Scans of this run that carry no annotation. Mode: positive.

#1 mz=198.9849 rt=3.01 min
84.960[57]
114.092[18]
120.954[81]
122.972[25]
124.956[20]
134.942[100]
138.910[20]
138.967[36]
144.937[17]
148.948[28]
150.964[43]
152.903[42]
166.960[73]
180.910[21]

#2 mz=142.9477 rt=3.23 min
58.067[34]
74.930[100]
83.007[19]
87.091[65]
88.951[60]
92.901[46]
92.975[38]
106.958[25]
108.963[34]
110.978[68]
118.921[31]
124.938[27]
124.986[25]
126.015[14]

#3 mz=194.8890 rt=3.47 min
58.065[30]
61.040[65]
79.014[28]
80.946[32]
84.957[61]
85.027[33]
116.984[73]
130.966[62]
148.998[47]
149.011[46]
162.949[51]
162.993[100]
176.100[30]
194.888[97]

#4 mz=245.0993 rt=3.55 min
84.959[7]
127.015[3]
136.907[5]
154.918[4]
158.893[4]
180.876[4]
184.975[9]
187.898[5]
194.858[7]
194.890[12]
194.938[11]
198.930[7]
208.925[4]
245.099[100]

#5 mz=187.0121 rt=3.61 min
84.957[9]
106.967[6]
110.971[5]
116.976[5]
118.919[22]
122.952[8]
132.903[5]
136.931[100]
138.980[20]
140.925[4]
154.975[7]
154.996[6]
169.003[4]
187.014[6]

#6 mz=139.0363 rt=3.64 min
56.050[30]
63.995[24]
70.987[36]
72.986[23]
74.930[100]
75.001[23]
77.003[17]
77.015[17]
79.019[32]
80.947[52]
84.957[75]
88.952[23]
107.027[21]
120.952[29]

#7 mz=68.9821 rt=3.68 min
68.996[61]
69.034[100]
69.066[7]
69.079[3]

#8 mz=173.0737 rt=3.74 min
68.983[43]
69.070[15]
86.992[22]
98.993[100]
106.952[5]
107.930[10]
108.977[6]
110.990[4]
118.920[6]
122.942[8]
124.962[4]
136.931[32]
137.042[6]
140.954[6]

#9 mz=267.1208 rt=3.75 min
88.963[23]
89.007[5]
119.011[6]
127.059[14]
145.026[30]
145.072[56]
162.953[10]
163.036[100]
163.079[5]
175.080[7]
180.950[4]
195.120[4]
213.135[10]
231.145[18]

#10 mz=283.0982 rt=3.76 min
56.965[4]
74.916[5]
74.929[5]
86.975[6]
92.943[7]
104.942[11]
115.006[5]
125.027[10]
143.038[42]
161.002[8]
164.928[6]
179.015[100]
201.078[14]
283.095[5]

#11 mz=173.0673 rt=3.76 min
68.982[48]
69.069[39]
80.947[7]
86.994[17]
98.992[100]
104.931[10]
118.919[5]
124.966[8]
136.928[18]
137.043[11]
140.953[12]
141.001[18]
154.974[6]
173.064[7]

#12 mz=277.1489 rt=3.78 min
68.981[10]
69.069[2]
98.993[28]
117.003[4]
123.007[4]
134.945[3]
137.045[6]
145.065[5]
155.055[14]
173.065[100]
174.066[2]
190.939[2]
194.859[2]
202.954[3]

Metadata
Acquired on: 6545 Q-TOF LC/MS
Sample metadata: run type: blank
Title: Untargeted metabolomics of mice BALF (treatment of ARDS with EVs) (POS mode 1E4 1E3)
